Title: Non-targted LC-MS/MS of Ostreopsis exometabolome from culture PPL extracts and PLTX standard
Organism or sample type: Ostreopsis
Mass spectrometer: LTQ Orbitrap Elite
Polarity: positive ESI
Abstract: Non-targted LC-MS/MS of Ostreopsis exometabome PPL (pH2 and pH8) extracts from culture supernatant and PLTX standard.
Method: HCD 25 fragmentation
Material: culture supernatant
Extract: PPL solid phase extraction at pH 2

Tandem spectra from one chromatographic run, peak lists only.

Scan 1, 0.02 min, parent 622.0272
[393.9680, 4]
[455.9855, 8]
[475.9923, 6]
[477.9880, 21]
[540.0050, 100]
[541.0082, 13]
[558.0169, 16]
[622.0267, 5]

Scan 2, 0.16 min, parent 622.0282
[393.9705, 7]
[415.9713, 4]
[455.9854, 9]
[475.9957, 6]
[477.9886, 23]
[478.9864, 3]
[540.0054, 100]
[541.0065, 13]
[558.0150, 13]
[622.0245, 3]

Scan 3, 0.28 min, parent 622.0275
[393.9685, 7]
[413.9768, 3]
[455.9858, 8]
[457.9820, 4]
[475.9916, 7]
[477.9883, 20]
[540.0051, 100]
[541.0069, 14]
[558.0150, 16]
[622.0267, 7]

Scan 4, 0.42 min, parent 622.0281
[393.9689, 4]
[455.9861, 10]
[475.9895, 5]
[477.9888, 18]
[540.0049, 100]
[541.0087, 11]
[558.0162, 15]
[622.0222, 4]

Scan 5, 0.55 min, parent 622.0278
[195.0952, 5]
[197.9189, 5]
[218.1578, 4]
[264.1241, 5]
[268.7044, 6]
[285.1017, 5]
[320.8574, 5]
[345.3670, 7]
[348.9172, 5]
[364.6539, 6]
[414.7693, 5]
[426.1471, 5]
[434.6627, 5]
[477.9859, 22]
[540.0043, 100]
[541.0087, 17]
[548.7166, 5]
[558.0126, 12]
[573.5364, 5]
[622.0345, 9]

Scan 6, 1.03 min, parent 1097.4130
[70.0113, 6]
[127.0409, 6]
[135.9603, 5]
[135.9723, 6]
[138.0550, 7]
[150.1634, 6]
[158.8925, 5]
[204.0870, 32]
[287.6857, 6]
[329.0630, 6]
[366.1405, 7]
[429.9399, 6]
[759.1958, 6]
[762.3819, 6]
[1097.4071, 100]

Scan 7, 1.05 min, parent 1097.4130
[745.2692, 5]
[817.2915, 20]
[818.2957, 7]
[920.3364, 3]
[921.3395, 67]
[922.3438, 24]
[993.3602, 100]
[994.3635, 43]
[1079.3975, 6]

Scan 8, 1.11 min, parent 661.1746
[367.1491, 18]
[529.2018, 14]
[563.2208, 100]

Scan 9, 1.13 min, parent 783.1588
[123.0787, 11]
[149.0816, 7]
[167.0921, 9]
[191.1277, 5]
[204.0845, 6]
[209.9943, 5]
[219.1236, 10]
[226.0151, 15]
[251.0226, 14]
[261.0425, 11]
[265.1106, 8]
[277.0211, 9]
[278.0281, 9]
[281.1062, 32]
[282.1116, 6]
[294.0388, 4]
[310.0175, 16]
[316.0362, 4]
[322.9782, 18]
[336.0337, 32]
[338.0126, 4]
[343.0115, 38]
[344.0150, 10]
[360.0144, 37]
[361.0223, 3]
[445.0493, 52]
[446.0506, 10]
[455.0320, 14]
[456.0362, 4]
[473.0426, 8]
[485.0445, 53]
[486.0486, 6]
[503.0550, 100]
[504.0561, 20]
[608.2679, 5]
[625.4269, 3]

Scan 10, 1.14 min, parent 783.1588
[342.0054, 4]
[343.0107, 14]
[445.0482, 21]
[446.0512, 4]
[455.0343, 6]
[473.0440, 4]
[485.0438, 38]
[486.0408, 8]
[502.0645, 3]
[503.0548, 100]
[504.0579, 19]
[608.2675, 5]
[624.1165, 7]
[692.7311, 3]

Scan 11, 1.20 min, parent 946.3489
[289.7269, 4]
[330.7355, 5]
[425.7169, 5]
[428.2302, 5]
[448.1549, 100]
[487.4040, 4]
[517.2433, 5]
[542.2081, 22]
[543.8592, 5]
[558.0190, 4]
[608.2276, 14]
[610.2072, 43]
[702.2827, 8]
[770.2819, 9]
[786.2788, 46]
[822.2006, 5]

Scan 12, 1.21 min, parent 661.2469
[85.0282, 4]
[99.0437, 10]
[115.0385, 3]
[120.0652, 5]
[144.0805, 4]
[145.0492, 3]
[169.0492, 5]
[188.0705, 4]
[202.0862, 4]
[205.0969, 8]
[229.0968, 14]
[230.0807, 15]
[247.1073, 48]
[254.0799, 5]
[258.1119, 7]
[271.1074, 8]
[276.1224, 8]
[294.1291, 3]
[313.1174, 6]
[314.1000, 4]
[331.1282, 15]
[332.1111, 9]
[349.1388, 21]
[350.1205, 10]
[367.1493, 100]
[368.1517, 8]
[511.1909, 3]
[529.2019, 14]
[563.2210, 5]

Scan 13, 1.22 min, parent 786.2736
[126.0544, 9]
[138.0546, 16]
[144.0664, 3]
[168.0654, 18]
[186.0760, 29]
[204.0864, 100]
[247.1085, 3]
[367.1490, 8]
[448.1564, 7]

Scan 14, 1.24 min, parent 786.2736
[231.0833, 4]
[254.0825, 4]
[367.1495, 15]
[429.9249, 5]
[442.1024, 4]
[448.1545, 100]
[484.9715, 6]
[485.0360, 5]
[503.0576, 7]
[504.0607, 9]
[505.0572, 13]
[542.2057, 31]
[610.2101, 28]
[717.8616, 4]
[767.2357, 8]

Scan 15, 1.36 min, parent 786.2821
[205.1380, 4]
[288.9838, 4]
[338.6606, 5]
[366.1417, 4]
[407.2445, 4]
[448.1554, 100]
[479.8487, 4]
[542.2078, 22]
[610.2124, 25]
[705.1989, 4]
[741.2834, 5]

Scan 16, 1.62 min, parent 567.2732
[78.0253, 4]
[88.9551, 3]
[121.8366, 4]
[150.1529, 4]
[188.0710, 4]
[202.1085, 8]
[212.2498, 3]
[230.1047, 7]
[237.0920, 6]
[244.1545, 36]
[252.9171, 4]
[264.1022, 4]
[388.2000, 7]
[406.2072, 43]
[407.2103, 4]
[410.2781, 4]
[428.0894, 6]
[454.0668, 4]
[495.2378, 7]
[502.4007, 4]
[531.2582, 7]
[549.2657, 21]
[550.2682, 4]
[565.2703, 5]
[567.2759, 100]

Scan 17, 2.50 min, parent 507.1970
[122.0711, 6]
[124.0867, 3]
[240.1593, 7]
[244.1541, 100]
[489.1855, 6]
[505.1374, 4]
[505.1810, 8]
[505.2335, 9]

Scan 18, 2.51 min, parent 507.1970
[240.1587, 6]
[244.1541, 100]
[258.1699, 3]
[345.1141, 9]
[427.1927, 4]
[443.1400, 5]
[460.1672, 4]
[461.1497, 6]
[462.0869, 3]
[462.1403, 4]
[462.1850, 4]
[471.1298, 5]
[471.1750, 8]
[473.1546, 4]
[475.1337, 3]
[475.1889, 3]
[487.1290, 6]
[487.1754, 6]
[487.2173, 4]
[488.1630, 23]
[489.1331, 16]
[489.1990, 29]

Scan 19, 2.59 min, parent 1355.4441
[387.8504, 6]
[396.3389, 7]
[439.2331, 6]
[446.3058, 5]
[458.1487, 21]
[481.5685, 5]
[537.5300, 7]
[554.1742, 7]
[632.2359, 16]
[674.6960, 9]
[724.6061, 6]
[760.4470, 6]
[766.2248, 59]
[767.2324, 11]
[1062.3152, 6]
[1108.3845, 12]
[1180.3068, 100]
[1181.3086, 36]
[1298.6737, 7]
[1326.8245, 6]
[1328.8068, 6]
[1346.1736, 6]

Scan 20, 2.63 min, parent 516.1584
[265.1107, 5]
[283.1218, 28]
[315.0939, 43]
[370.1348, 6]
[416.1414, 100]
[472.1711, 4]
[496.1962, 5]
[497.1451, 6]
[497.2373, 6]
[498.1305, 5]
[498.1930, 7]

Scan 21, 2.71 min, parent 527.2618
[231.1233, 3]
[249.1343, 4]
[362.1635, 3]
[379.1904, 19]
[380.1737, 25]
[381.1784, 4]
[397.2011, 100]
[398.2038, 14]
[491.2466, 4]
[509.1733, 3]
[509.2563, 13]

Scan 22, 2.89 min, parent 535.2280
[258.1698, 100]
[259.1732, 11]
[517.2233, 5]
[533.2625, 4]
[535.2314, 25]

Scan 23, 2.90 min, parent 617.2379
[283.1226, 4]
[315.0945, 10]
[416.1421, 10]
[469.1690, 5]
[470.1521, 12]
[487.1792, 100]
[488.1817, 14]
[599.2327, 13]
[600.2337, 4]

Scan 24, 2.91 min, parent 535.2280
[172.1338, 4]
[240.1592, 3]
[258.1470, 3]
[258.1698, 100]
[259.1732, 8]
[404.1420, 5]
[454.2566, 3]
[472.2672, 7]
[499.2160, 6]
[502.2367, 3]
[503.1685, 3]
[515.2017, 4]
[515.2716, 5]
[516.2003, 11]
[516.2681, 10]
[517.2257, 48]
[518.1597, 6]
[518.2347, 11]

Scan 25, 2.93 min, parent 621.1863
[122.0712, 5]
[270.1390, 5]
[341.0935, 8]
[412.1473, 6]
[429.1738, 100]
[430.1767, 15]
[462.1561, 5]
[619.2525, 3]
[621.1903, 45]

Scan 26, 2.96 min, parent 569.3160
[407.1495, 5]
[443.2437, 6]
[447.2400, 5]
[461.2530, 10]
[465.2458, 6]
[479.2645, 9]
[483.2586, 9]
[497.2726, 8]
[501.2691, 53]
[502.2701, 5]
[515.2904, 5]
[519.2797, 100]
[520.2867, 10]
[524.2079, 3]
[533.1806, 4]
[533.2970, 21]
[536.1894, 3]
[537.1757, 4]
[537.2933, 18]
[538.1942, 4]
[549.2177, 7]
[550.1597, 4]
[550.2020, 9]
[550.2418, 6]
[551.1959, 16]
[551.3152, 14]
[552.1518, 3]
[552.2056, 8]

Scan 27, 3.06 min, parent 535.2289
[122.0713, 3]
[258.1698, 100]
[259.1733, 10]
[517.2256, 4]
[535.2308, 25]

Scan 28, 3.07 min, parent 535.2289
[258.1695, 100]
[259.1731, 10]
[499.2179, 5]
[516.1893, 6]
[517.2243, 45]
[518.1531, 6]
[518.2308, 14]

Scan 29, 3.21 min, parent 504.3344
[133.0860, 3]
[177.1122, 6]
[221.1380, 5]
[235.1175, 4]
[265.1642, 3]
[371.2273, 7]
[415.2545, 7]
[441.2308, 9]
[459.2801, 100]
[460.2845, 25]
[461.2881, 4]
[472.2612, 4]
[486.1837, 8]
[487.1669, 8]
[487.2460, 10]
[488.2533, 10]

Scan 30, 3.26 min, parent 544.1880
[230.1036, 18]
[233.1314, 41]
[261.1255, 14]
[283.1252, 17]
[314.0899, 13]
[315.0935, 49]
[385.1555, 30]
[395.1874, 11]
[430.1558, 20]
[465.1463, 13]
[482.1907, 16]
[483.1623, 14]
[484.1554, 12]
[497.1558, 14]
[498.1790, 20]
[499.1992, 21]
[499.2744, 37]
[500.2234, 15]
[501.2214, 12]
[506.2610, 13]
[506.3455, 12]
[507.1598, 23]
[508.1652, 16]
[510.2196, 18]
[511.1643, 24]
[511.2081, 39]
[512.1646, 27]
[512.2095, 41]
[513.2172, 23]
[524.1882, 51]
[524.2664, 37]
[524.3561, 66]
[525.1980, 94]
[525.3613, 15]
[526.1938, 100]
[527.1650, 34]

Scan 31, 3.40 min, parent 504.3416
[177.1121, 7]
[221.1378, 4]
[265.1651, 3]
[371.2270, 8]
[407.1778, 4]
[415.2538, 8]
[459.2797, 100]
[460.2837, 27]
[461.2856, 5]
[472.2561, 6]
[488.2548, 3]

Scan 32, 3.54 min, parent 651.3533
[230.2122, 11]
[306.0487, 14]
[373.1995, 9]
[391.2097, 14]
[427.2321, 11]
[445.2468, 17]
[465.2561, 11]
[543.2936, 25]
[561.3056, 33]
[569.3144, 68]
[570.3188, 22]
[579.3152, 30]
[589.2278, 12]
[590.2156, 12]
[591.3587, 15]
[597.3337, 20]
[605.2531, 10]
[605.3376, 26]
[607.2515, 17]
[608.2639, 10]
[615.2075, 16]
[615.3450, 21]
[617.2602, 13]
[618.2029, 16]
[618.2549, 15]
[618.3353, 14]
[619.2146, 15]
[620.2461, 16]
[631.2737, 86]
[632.2078, 26]
[632.2836, 60]
[633.2436, 54]
[633.3563, 100]
[634.2315, 35]
[634.3631, 25]
[635.3837, 10]

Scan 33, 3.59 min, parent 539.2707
[481.2618, 100]
[521.1890, 4]
[522.2072, 4]
[539.2657, 69]

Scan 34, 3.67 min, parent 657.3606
[402.2103, 1]
[637.3014, 1]
[638.3038, 1]
[640.3281, 1]
[655.3492, 7]
[657.3656, 100]

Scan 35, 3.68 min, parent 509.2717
[423.2849, 3]
[429.2740, 3]
[447.2855, 18]
[448.2885, 6]
[465.2959, 100]
[466.2991, 31]
[467.3020, 4]

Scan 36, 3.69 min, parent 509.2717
[447.2862, 7]
[451.2514, 22]
[465.2957, 100]
[466.2990, 33]
[467.3021, 4]

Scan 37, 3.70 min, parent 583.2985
[290.1492, 3]
[525.2874, 100]
[526.2910, 3]
[551.1823, 3]
[564.2194, 3]
[564.4021, 5]
[565.2078, 8]
[566.2077, 6]
[583.2906, 99]

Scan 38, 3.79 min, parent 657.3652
[657.3658, 100]

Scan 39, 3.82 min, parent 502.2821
[166.0087, 20]
[217.2469, 22]
[327.2013, 21]
[358.2365, 23]
[365.1726, 21]
[411.2638, 24]
[426.2490, 36]
[451.1836, 22]
[456.2620, 50]
[464.2505, 57]
[465.1623, 40]
[468.2246, 96]
[469.2022, 64]
[482.1932, 67]
[482.2404, 69]
[482.3222, 100]
[483.2254, 87]
[483.2815, 73]
[484.1437, 22]
[484.2545, 62]
[484.3095, 41]
[500.2583, 56]

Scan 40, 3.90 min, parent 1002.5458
[63.9678, 2]
[72.9888, 2]
[86.0397, 3]
[86.9214, 2]
[89.9706, 2]
[95.0670, 3]
[96.1298, 2]
[113.0586, 2]
[151.9912, 3]
[185.8212, 2]
[186.0734, 2]
[387.2303, 2]
[737.7307, 2]
[1000.5392, 13]
[1002.5396, 100]
